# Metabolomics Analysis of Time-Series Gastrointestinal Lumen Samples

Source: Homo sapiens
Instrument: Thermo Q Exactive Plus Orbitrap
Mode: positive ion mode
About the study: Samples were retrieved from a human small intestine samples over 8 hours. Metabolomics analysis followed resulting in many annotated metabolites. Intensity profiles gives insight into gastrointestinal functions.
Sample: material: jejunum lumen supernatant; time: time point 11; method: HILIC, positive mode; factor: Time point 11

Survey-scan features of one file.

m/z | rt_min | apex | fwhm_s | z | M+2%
642.3511 | 7.00 | 9.8e5 | 3 | 1 | -
91.0544 | 7.00 | 8.7e5 | 3 | - | -
422.2041 | 7.00 | 5.8e5 | 2 | - | -
387.2612 | 7.00 | 5.7e5 | 3 | - | -
116.0709 | 7.00 | 5.7e5 | 6 | - | -
302.2082 | 7.00 | 5.3e5 | 3 | - | -
95.0494 | 7.00 | 5.1e5 | 28 | - | -
321.1928 | 7.00 | 4.6e5 | 4 | - | -
173.1306 | 7.01 | 2.1e6 | 2 | - | -
359.2297 | 7.01 | 1.3e6 | 3 | 1 | -
285.1217 | 7.01 | 1.2e6 | 3 | 1 | -
786.4732 | 7.01 | 6.2e5 | 2 | - | -
402.2009 | 7.01 | 5.8e5 | 2 | - | -
332.2188 | 7.02 | 1.9e6 | 3 | 1 | -
489.2719 | 7.02 | 1.6e6 | 5 | 1 | -
326.2083 | 7.02 | 1.5e6 | 6 | 1 | -
346.2346 | 7.02 | 8.8e5 | 2 | - | -
127.1250 | 7.02 | 8.1e5 | 2 | - | -
214.0342 | 7.02 | 5.5e5 | 10 | - | -
519.1985 | 7.02 | 4.6e5 | 3 | - | -
385.2455 | 7.02 | 2.2e6 | 2 | 1 | -
181.0976 | 7.02 | 1.0e6 | 4 | - | -
270.1343 | 7.02 | 5.8e5 | 3 | - | -
314.2084 | 7.02 | 4.3e5 | 5 | - | -
487.1796 | 7.03 | 1.8e6 | 2 | - | -
506.2258 | 7.03 | 1.4e6 | 2 | 1 | -
251.1397 | 7.03 | 7.0e5 | 3 | - | -
113.1076 | 7.04 | 2.0e6 | 6 | - | -
583.3430 | 7.04 | 5.6e5 | 2 | - | -
457.2458 | 7.04 | 5.4e5 | 6 | 1 | -
606.2971 | 7.04 | 4.8e5 | 4 | 1 | -
350.1721 | 7.04 | 4.3e5 | 3 | - | -
292.1749 | 7.05 | 2.0e6 | 2 | 2 | -
301.0958 | 7.05 | 1.9e6 | 2 | - | -
102.1280 | 7.05 | 1.3e6 | 5 | - | -
573.3047 | 7.05 | 9.6e5 | 2 | 1 | -
226.1557 | 7.05 | 9.2e5 | 2 | 1 | -
370.1750 | 7.05 | 8.8e5 | 1 | - | -
392.0752 | 7.05 | 4.5e5 | 2 | - | -
282.0495 | 7.05 | 2.7e6 | 2 | 1 | -
240.1237 | 7.05 | 8.9e5 | 3 | 1 | -
318.1920 | 7.05 | 7.7e5 | 3 | 1 | -
267.0862 | 7.05 | 7.3e5 | 2 | - | -
153.0662 | 7.05 | 4.3e5 | 3 | - | -
241.9985 | 7.06 | 4.6e5 | 2 | - | -
112.8960 | 7.06 | 4.4e5 | 2 | - | -
144.9825 | 7.07 | 6.4e5 | 43 | - | -
190.0269 | 7.08 | 9.2e5 | 3 | 1 | 7
116.1073 | 7.08 | 6.1e5 | 18 | - | -
431.2873 | 7.08 | 5.6e5 | 3 | 1 | -
214.1481 | 7.08 | 4.7e5 | 7 | - | -
139.1233 | 7.09 | 2.1e6 | 17 | - | -
330.1919 | 7.09 | 7.6e5 | 4 | 1 | -
542.7327 | 7.09 | 7.5e5 | 2 | - | -
156.0425 | 7.09 | 6.5e5 | 3 | - | -
290.8480 | 7.09 | 2.9e6 | 4 | 1 | 28
206.8865 | 7.09 | 1.5e6 | 3 | - | -
458.7711 | 7.09 | 7.7e5 | 3 | - | -
216.1234 | 7.09 | 5.0e5 | 3 | - | -
374.8093 | 7.09 | 4.8e5 | 4 | - | -
252.0462 | 7.11 | 2.6e6 | 5 | 1 | 11
249.1274 | 7.11 | 1.5e6 | 3 | 1 | -
432.3119 | 7.12 | 1.3e6 | 2 | 1 | -
291.9758 | 7.12 | 1.1e6 | 3 | - | -
414.3013 | 7.12 | 9.6e5 | 2 | 1 | -
612.3760 | 7.12 | 8.2e5 | 2 | 1 | -
450.3227 | 7.12 | 7.8e5 | 2 | 1 | -
375.9373 | 7.12 | 7.0e5 | 3 | - | -
650.3316 | 7.12 | 6.6e5 | 2 | 1 | -
133.0995 | 7.13 | 6.9e5 | 2 | - | -
377.0651 | 7.14 | 7.0e5 | 2 | - | -
295.1661 | 7.14 | 5.1e5 | 3 | - | -
95.1531 | 7.14 | 4.8e5 | 3 | - | -
141.1587 | 7.14 | 1.7e6 | 3 | - | -
218.0771 | 7.14 | 7.6e5 | 3 | - | -
529.3148 | 7.15 | 7.7e5 | 2 | 1 | -
113.1076 | 7.16 | 2.0e6 | 9 | - | -
115.1233 | 7.17 | 9.6e5 | 16 | - | -
122.0637 | 7.17 | 6.4e5 | 3 | - | -
683.2948 | 7.17 | 1.9e6 | 6 | 1 | 18
182.0583 | 7.17 | 7.2e5 | 3 | - | -
280.1748 | 7.17 | 5.3e5 | 3 | 2 | -
118.0865 | 7.18 | 2.2e6 | 7 | - | -
488.3092 | 7.18 | 8.1e5 | 2 | 1 | -
100.1123 | 7.18 | 5.4e5 | 20 | 1 | -
214.1480 | 7.18 | 5.0e5 | 2 | 1 | -
475.1724 | 7.19 | 7.5e5 | 3 | 1 | -
405.2176 | 7.20 | 1.8e6 | 2 | 1 | -
360.1927 | 7.20 | 1.8e6 | 5 | 1 | -
443.1736 | 7.21 | 9.0e5 | 3 | 1 | 11
139.1233 | 7.22 | 2.3e6 | 8 | - | -
88.0759 | 7.22 | 2.2e6 | 5 | - | -
118.0655 | 7.22 | 1.9e6 | 9 | - | -
267.1113 | 7.22 | 1.8e6 | 5 | 1 | 6
115.1233 | 7.22 | 1.1e6 | 3 | - | -
228.0872 | 7.22 | 8.1e5 | 4 | 1 | -
184.0974 | 7.22 | 5.3e5 | 4 | - | -
102.1280 | 7.23 | 1.5e6 | 10 | - | -
116.1073 | 7.23 | 7.9e5 | 10 | 1 | -
767.3517 | 7.23 | 7.8e5 | 3 | 1 | -
295.1661 | 7.23 | 6.0e5 | 3 | 1 | -
214.0322 | 7.23 | 5.3e5 | 19 | - | -
118.0865 | 7.24 | 2.7e6 | 4 | - | -
113.1076 | 7.24 | 2.1e6 | 5 | - | -
180.1023 | 7.24 | 4.5e5 | 4 | - | -
326.1486 | 7.25 | 1.1e6 | 2 | 1 | 8
288.1925 | 7.25 | 7.7e5 | 3 | 1 | -
771.3827 | 7.25 | 9.3e5 | 3 | 1 | 14
113.1076 | 7.26 | 2.3e6 | 6 | - | -
457.3030 | 7.26 | 9.2e5 | 8 | 1 | -
769.3666 | 7.26 | 8.1e5 | 3 | 1 | -
214.1501 | 7.27 | 4.3e5 | 2 | - | -
85.0285 | 7.28 | 4.6e5 | 2 | - | -
411.2611 | 7.29 | 6.7e5 | 4 | - | -
130.0865 | 7.29 | 4.6e5 | 2 | - | -
176.1397 | 7.29 | 1.8e6 | 3 | - | -
140.0685 | 7.29 | 1.1e6 | 3 | - | -
156.0424 | 7.29 | 9.3e5 | 3 | - | -
411.1805 | 7.29 | 5.5e5 | 3 | - | -
152.0710 | 7.29 | 4.5e5 | 4 | - | -
126.1367 | 7.30 | 1.1e6 | 3 | - | -
117.7330 | 7.30 | 5.4e5 | 2 | - | -
139.1233 | 7.31 | 2.7e6 | 5 | - | -
236.1499 | 7.31 | 2.5e6 | 3 | 1 | -
244.2224 | 7.31 | 2.0e6 | 2 | - | -
541.2674 | 7.31 | 8.3e5 | 2 | - | -
257.1480 | 7.31 | 7.2e5 | 2 | - | -
128.1402 | 7.31 | 6.0e5 | 2 | - | -
133.0994 | 7.31 | 6.0e5 | 2 | - | -
251.1373 | 7.32 | 2.4e6 | 3 | 1 | -
141.0007 | 7.32 | 2.1e6 | 23 | - | -
314.2082 | 7.32 | 1.3e6 | 10 | - | -
69.0701 | 7.32 | 1.1e6 | 3 | - | -
116.0709 | 7.32 | 9.5e5 | 7 | - | -
95.1532 | 7.32 | 6.3e5 | 3 | - | -
214.1457 | 7.32 | 6.3e5 | 9 | - | -
141.1587 | 7.32 | 1.6e6 | 3 | - | -
196.0974 | 7.32 | 8.9e5 | 5 | - | -
586.3364 | 7.33 | 1.4e6 | 2 | 1 | -
115.0869 | 7.33 | 6.7e5 | 2 | - | -
238.1080 | 7.34 | 1.6e6 | 3 | 1 | -
284.0997 | 7.34 | 1.4e6 | 2 | 1 | -
429.2719 | 7.34 | 5.0e5 | 2 | - | -
514.3246 | 7.35 | 8.4e5 | 3 | 1 | -
70.0653 | 7.35 | 4.4e5 | 4 | - | -
152.0571 | 7.35 | 4.4e5 | 3 | - | -
113.1077 | 7.36 | 2.1e6 | 2 | - | -
115.1233 | 7.36 | 1.5e6 | 2 | - | -
116.1073 | 7.36 | 8.2e5 | 7 | - | -
62.0603 | 7.37 | 1.3e6 | 2 | 1 | -
228.1236 | 7.37 | 7.6e5 | 6 | - | -
139.1233 | 7.37 | 2.8e6 | 9 | - | -
560.3093 | 7.37 | 8.0e5 | 4 | 1 | -
330.1667 | 7.38 | 2.2e6 | 3 | 1 | -
326.2082 | 7.38 | 1.7e6 | 7 | 1 | -
98.0967 | 7.38 | 1.1e6 | 3 | - | -
72.0810 | 7.38 | 8.0e5 | 31 | - | -
375.2246 | 7.38 | 6.4e5 | 3 | - | -
442.2670 | 7.38 | 4.7e5 | 5 | 1 | -
330.2032 | 7.39 | 7.7e5 | 11 | 1 | -
396.2137 | 7.39 | 5.5e5 | 2 | - | -
281.1503 | 7.40 | 2.7e6 | 3 | 1 | -
224.1135 | 7.40 | 1.2e6 | 3 | 1 | -
276.1350 | 7.40 | 4.3e5 | 3 | 1 | -
127.1431 | 7.40 | 2.0e6 | 3 | - | -
86.0966 | 7.40 | 1.7e6 | 2 | - | -
74.0985 | 7.40 | 7.0e5 | 6 | - | -
246.0955 | 7.40 | 6.4e5 | 4 | - | -
129.1217 | 7.41 | 2.1e6 | 4 | 1 | -
115.1233 | 7.41 | 1.5e6 | 5 | 1 | -
259.1482 | 7.41 | 1.4e6 | 41 | 1 | -
277.1167 | 7.41 | 1.3e6 | 2 | 1 | -
403.2560 | 7.41 | 4.8e5 | 2 | - | -
102.1280 | 7.43 | 1.5e6 | 6 | - | -
514.3249 | 7.43 | 7.9e5 | 3 | 1 | -
72.0811 | 7.44 | 6.6e5 | 2 | - | -
240.1237 | 7.45 | 1.6e6 | 3 | 1 | -
220.0974 | 7.46 | 1.3e6 | 3 | 1 | -
447.2249 | 7.47 | 1.1e6 | 10 | 1 | -
359.1722 | 7.47 | 6.6e5 | 3 | 1 | -
622.4193 | 7.47 | 4.4e5 | 3 | 1 | -
113.1076 | 7.48 | 2.2e6 | 9 | - | -
115.1233 | 7.48 | 1.5e6 | 5 | - | -
212.1289 | 7.48 | 7.6e5 | 5 | 1 | -
88.1123 | 7.48 | 6.4e5 | 17 | - | -
332.2189 | 7.48 | 5.4e5 | 3 | - | -
214.0318 | 7.48 | 4.6e5 | 9 | 1 | -
366.1556 | 7.49 | 1.1e6 | 3 | 1 | -
198.1130 | 7.49 | 5.6e5 | 3 | - | -
352.1873 | 7.50 | 7.9e5 | 4 | 1 | -
70.0653 | 7.50 | 6.6e5 | 8 | - | -
239.1372 | 7.50 | 4.5e5 | 3 | - | -
282.1204 | 7.52 | 1.5e6 | 3 | 1 | -
645.3968 | 7.52 | 1.4e6 | 2 | 1 | -
628.3706 | 7.52 | 1.3e6 | 2 | 1 | -
650.3528 | 7.52 | 1.2e6 | 2 | 1 | -
77.0387 | 7.52 | 1.1e6 | 8 | - | -
466.3175 | 7.52 | 9.9e5 | 2 | 1 | -
288.1925 | 7.52 | 4.7e5 | 3 | - | -
448.3067 | 7.52 | 4.3e5 | 2 | - | -
295.1660 | 7.52 | 1.9e6 | 3 | 1 | -
244.1121 | 7.52 | 1.7e6 | 3 | 1 | -
300.1926 | 7.52 | 1.1e6 | 11 | 1 | -
425.1929 | 7.52 | 8.8e5 | 4 | 1 | -
391.1973 | 7.52 | 5.3e5 | 19 | 1 | -
276.1350 | 7.53 | 2.0e6 | 2 | - | -
139.0523 | 7.54 | 2.4e6 | 2 | - | -
104.0531 | 7.54 | 1.6e6 | 3 | - | -
529.2954 | 7.54 | 5.5e5 | 3 | - | -
389.1830 | 7.54 | 4.5e5 | 4 | - | -
275.1034 | 7.55 | 1.2e6 | 2 | - | -
93.0575 | 7.55 | 6.5e5 | 3 | - | -
196.1087 | 7.55 | 5.0e5 | 3 | - | -
194.0228 | 7.55 | 4.5e5 | 4 | - | -
92.0497 | 7.55 | 4.4e5 | 2 | - | -
138.5040 | 7.55 | 4.3e5 | 3 | - | -
137.6086 | 7.55 | 4.3e5 | 4 | - | -
160.0374 | 7.55 | 3.2e6 | 4 | 1 | -
118.0654 | 7.55 | 1.7e6 | 4 | - | -
645.3602 | 7.55 | 1.1e6 | 4 | 1 | -
393.1377 | 7.55 | 1.1e6 | 3 | - | -
623.3780 | 7.55 | 1.1e6 | 5 | 1 | -
94.0654 | 7.55 | 7.0e5 | 2 | - | -
141.0824 | 7.55 | 6.2e5 | 3 | - | -
160.0972 | 7.56 | 1.9e6 | 4 | 1 | -
102.1280 | 7.56 | 1.6e6 | 5 | - | -
88.1123 | 7.56 | 7.0e5 | 6 | - | -
407.1170 | 7.57 | 5.2e5 | 3 | - | -
214.0347 | 7.57 | 4.5e5 | 5 | - | -
279.1347 | 7.58 | 3.1e6 | 10 | 1 | -
446.2621 | 7.58 | 1.1e6 | 2 | 1 | -
468.2441 | 7.58 | 8.2e5 | 2 | - | -
72.0810 | 7.58 | 7.8e5 | 7 | - | -
267.1348 | 7.58 | 7.1e5 | 3 | - | -
391.2099 | 7.58 | 7.0e5 | 9 | - | -
167.0820 | 7.58 | 5.1e5 | 2 | - | -
88.0759 | 7.59 | 2.2e6 | 10 | - | -
115.1233 | 7.59 | 1.4e6 | 7 | 1 | -
433.2376 | 7.59 | 1.3e6 | 3 | 1 | -
301.1168 | 7.59 | 6.3e5 | 9 | 1 | -
259.1062 | 7.59 | 4.7e5 | 2 | - | -
113.1076 | 7.59 | 2.5e6 | 8 | - | -
86.0602 | 7.60 | 1.1e6 | 2 | - | -
103.0868 | 7.60 | 5.2e5 | 2 | - | -
311.1221 | 7.62 | 9.5e5 | 3 | 1 | -
88.1123 | 7.63 | 6.2e5 | 3 | 1 | -
262.1194 | 7.63 | 5.9e5 | 2 | - | -
255.0979 | 7.63 | 4.4e5 | 3 | 1 | -
187.1082 | 7.63 | 1.8e6 | 3 | 1 | -
141.0007 | 7.63 | 1.8e6 | 3 | - | -
376.1876 | 7.64 | 1.1e6 | 9 | 1 | -
281.1503 | 7.64 | 8.5e5 | 3 | 1 | -
214.1483 | 7.64 | 4.6e5 | 8 | - | -
70.0653 | 7.65 | 1.2e6 | 9 | - | -
351.0324 | 7.65 | 8.6e5 | 2 | 1 | -
211.0695 | 7.65 | 7.0e5 | 3 | - | -
549.3021 | 7.66 | 1.2e6 | 3 | 1 | -
288.1926 | 7.66 | 9.0e5 | 3 | 1 | -
247.1117 | 7.66 | 8.8e5 | 4 | 1 | -
527.3200 | 7.66 | 4.6e5 | 3 | 1 | -
310.1746 | 7.66 | 4.3e5 | 3 | - | -
194.1181 | 7.66 | 1.8e6 | 14 | - | -
223.1083 | 7.66 | 1.6e6 | 2 | - | -
381.2119 | 7.68 | 4.5e5 | 3 | 1 | -
102.1280 | 7.69 | 1.5e6 | 6 | - | -
359.2298 | 7.69 | 5.8e5 | 3 | 1 | -
115.1233 | 7.70 | 1.6e6 | 7 | - | -
309.0314 | 7.70 | 8.6e5 | 3 | 1 | 10
267.1348 | 7.70 | 5.8e5 | 5 | 1 | -
553.3359 | 7.70 | 4.9e5 | 5 | 1 | -
563.1255 | 7.70 | 4.8e5 | 2 | 1 | -
207.0593 | 7.71 | 1.6e6 | 3 | 1 | -
140.0168 | 7.71 | 7.0e5 | 3 | - | -
315.0394 | 7.71 | 5.6e5 | 4 | - | -
72.0810 | 7.71 | 8.5e5 | 5 | - | -
241.1553 | 7.72 | 2.7e6 | 21 | 1 | -
510.2336 | 7.72 | 2.1e6 | 7 | 1 | 5
296.1590 | 7.72 | 1.6e6 | 3 | 1 | -
330.2032 | 7.72 | 1.2e6 | 10 | 1 | -
246.0956 | 7.72 | 6.3e5 | 3 | - | -
365.1806 | 7.72 | 5.7e5 | 5 | - | -
352.1853 | 7.72 | 5.1e5 | 8 | - | -
523.2862 | 7.72 | 4.4e5 | 2 | 1 | -
274.1769 | 7.73 | 1.4e6 | 3 | 1 | -
223.1084 | 7.73 | 6.6e5 | 3 | - | -
343.1985 | 7.73 | 5.5e5 | 4 | 1 | -
214.1465 | 7.74 | 4.5e5 | 16 | 1 | -
113.1076 | 7.74 | 2.7e6 | 12 | - | -
312.1926 | 7.76 | 2.0e6 | 5 | 1 | -
118.0654 | 7.76 | 1.5e6 | 4 | - | -
225.1216 | 7.76 | 1.4e6 | 2 | 1 | -
423.2225 | 7.76 | 1.2e6 | 2 | - | -
158.0676 | 7.76 | 9.9e5 | 11 | - | -
401.2406 | 7.76 | 7.9e5 | 3 | 1 | -
255.1322 | 7.76 | 7.6e5 | 2 | - | -
88.1123 | 7.76 | 6.7e5 | 8 | - | -
132.1022 | 7.76 | 6.1e5 | 17 | - | -
322.1747 | 7.76 | 4.7e5 | 7 | - | -
202.1078 | 7.76 | 4.6e5 | 2 | - | -
233.1502 | 7.77 | 1.6e6 | 11 | - | -
115.1233 | 7.77 | 1.5e6 | 9 | - | -
160.0972 | 7.77 | 1.5e6 | 3 | 1 | -
180.0496 | 7.77 | 1.2e6 | 4 | 1 | -
190.0979 | 7.77 | 7.3e5 | 3 | 1 | -
72.0810 | 7.78 | 1.2e6 | 4 | - | -
158.9644 | 7.80 | 2.1e6 | 2 | - | -
165.0551 | 7.80 | 5.4e5 | 6 | - | -
86.0966 | 7.81 | 4.8e5 | 17 | - | -
136.0761 | 7.81 | 4.4e5 | 12 | - | -
362.0209 | 7.81 | 4.3e5 | 7 | - | -
70.0653 | 7.82 | 2.6e6 | 4 | - | -
64.0161 | 7.82 | 2.0e6 | 3 | - | -
574.3461 | 7.82 | 4.3e5 | 9 | - | -
260.1613 | 7.83 | 9.8e5 | 8 | 1 | -
236.1500 | 7.83 | 5.6e5 | 8 | - | -
160.0349 | 7.84 | 2.7e6 | 3 | - | -
104.9926 | 7.84 | 1.3e6 | 2 | - | -
122.1086 | 7.84 | 1.2e6 | 9 | - | -
226.0457 | 7.84 | 1.2e6 | 8 | - | -
227.1032 | 7.84 | 6.3e5 | 10 | - | -
258.1321 | 7.84 | 4.9e5 | 8 | - | -
64.0161 | 7.85 | 3.1e6 | 3 | - | -
233.0879 | 7.85 | 6.0e5 | 7 | - | -
146.1179 | 7.85 | 1.1e6 | 7 | 1 | -
117.0742 | 7.86 | 1.5e6 | 7 | - | -
345.1302 | 7.86 | 1.1e6 | 9 | - | -
167.0788 | 7.86 | 9.2e5 | 6 | - | -
566.8902 | 7.86 | 8.5e5 | 6 | - | -
350.0855 | 7.86 | 7.9e5 | 8 | 1 | -
222.1132 | 7.86 | 6.8e5 | 8 | 1 | -
372.0675 | 7.86 | 6.0e5 | 7 | 1 | -
282.1432 | 7.86 | 5.2e5 | 7 | - | -
228.0226 | 7.86 | 4.6e5 | 5 | - | -
301.0757 | 7.86 | 4.5e5 | 6 | - | -
294.9398 | 7.87 | 3.0e6 | 4 | 1 | -
170.1007 | 7.87 | 2.8e6 | 7 | 1 | -
430.9148 | 7.87 | 2.6e6 | 5 | 1 | -
298.0258 | 7.87 | 1.6e6 | 6 | 1 | -
498.9024 | 7.87 | 1.3e6 | 6 | 1 | -
184.0949 | 7.87 | 1.0e6 | 7 | - | -
379.1221 | 7.87 | 8.1e5 | 9 | - | -
268.1275 | 7.87 | 7.8e5 | 6 | 1 | -
306.0760 | 7.87 | 7.5e5 | 6 | - | -
296.0101 | 7.87 | 6.0e5 | 7 | - | -
230.0382 | 7.87 | 6.0e5 | 5 | - | -
702.8655 | 7.87 | 5.4e5 | 5 | - | -
211.1059 | 7.87 | 2.6e6 | 8 | 1 | -
246.1456 | 7.87 | 1.4e6 | 7 | - | -
77.1092 | 7.87 | 7.9e5 | 8 | - | -
135.0032 | 7.87 | 7.3e5 | 6 | - | -
634.8779 | 7.87 | 6.0e5 | 5 | - | -
218.1521 | 7.87 | 5.6e5 | 7 | - | -
64.0161 | 7.88 | 3.2e6 | 3 | 1 | -
104.9926 | 7.88 | 2.2e6 | 2 | - | -
453.2332 | 7.88 | 6.8e5 | 5 | - | -
543.2029 | 7.88 | 4.7e5 | 5 | 1 | -
165.0139 | 7.89 | 9.0e5 | 6 | - | -
111.0919 | 7.90 | 2.7e6 | 4 | - | -
127.1401 | 7.90 | 4.9e5 | 10 | - | -
431.2511 | 7.90 | 1.7e6 | 5 | 1 | -
241.1165 | 7.90 | 9.5e5 | 7 | - | -
302.1720 | 7.90 | 7.6e5 | 5 | - | -
475.2151 | 7.90 | 6.9e5 | 5 | 1 | -
214.0318 | 7.90 | 5.0e5 | 4 | - | -
219.1345 | 7.91 | 2.3e6 | 9 | 1 | -
347.0958 | 7.91 | 1.8e6 | 10 | 1 | -
205.0688 | 7.91 | 1.4e6 | 7 | 1 | -
228.1236 | 7.91 | 6.0e5 | 7 | - | -
393.1377 | 7.91 | 6.0e5 | 10 | - | -
152.0710 | 7.91 | 4.3e5 | 9 | - | -
383.1170 | 7.92 | 2.9e6 | 4 | 1 | -
359.2298 | 7.92 | 8.5e5 | 4 | 1 | -
113.1076 | 7.92 | 3.0e6 | 4 | - | -
70.0653 | 7.92 | 2.3e6 | 4 | - | -
198.0978 | 7.92 | 9.1e5 | 7 | - | -
272.1348 | 7.92 | 6.0e5 | 5 | - | -
155.0819 | 7.92 | 5.9e5 | 3 | - | -
358.1983 | 7.92 | 4.9e5 | 11 | - | -
255.1082 | 7.93 | 4.9e5 | 3 | - | -
345.0778 | 7.93 | 4.3e5 | 6 | - | -
355.1620 | 7.94 | 9.1e5 | 4 | - | -
488.2725 | 7.95 | 5.1e5 | 3 | 1 | -
322.2134 | 7.95 | 8.7e5 | 4 | 1 | -
347.1934 | 7.95 | 8.2e5 | 3 | - | -
559.2566 | 7.95 | 4.8e5 | 3 | - | -
259.0933 | 7.96 | 3.0e6 | 3 | 1 | -
281.0753 | 7.96 | 7.0e5 | 2 | - | -
469.2160 | 7.96 | 5.9e5 | 4 | 1 | -
257.0881 | 7.96 | 4.7e5 | 5 | - | -
243.1346 | 7.98 | 1.0e6 | 3 | 1 | -
332.1824 | 7.98 | 9.7e5 | 6 | - | -
283.1272 | 7.98 | 6.2e5 | 6 | - | -
262.1488 | 7.98 | 4.7e5 | 3 | - | -
334.1982 | 7.99 | 1.7e6 | 3 | 1 | -
411.1484 | 7.99 | 1.6e6 | 2 | - | -
207.0805 | 7.99 | 1.2e6 | 4 | 1 | -
397.1327 | 7.99 | 8.6e5 | 4 | - | -
408.1988 | 7.99 | 8.3e5 | 3 | 1 | 77
388.2200 | 7.99 | 4.9e5 | 4 | - | -
235.1060 | 7.99 | 2.8e6 | 5 | 1 | -
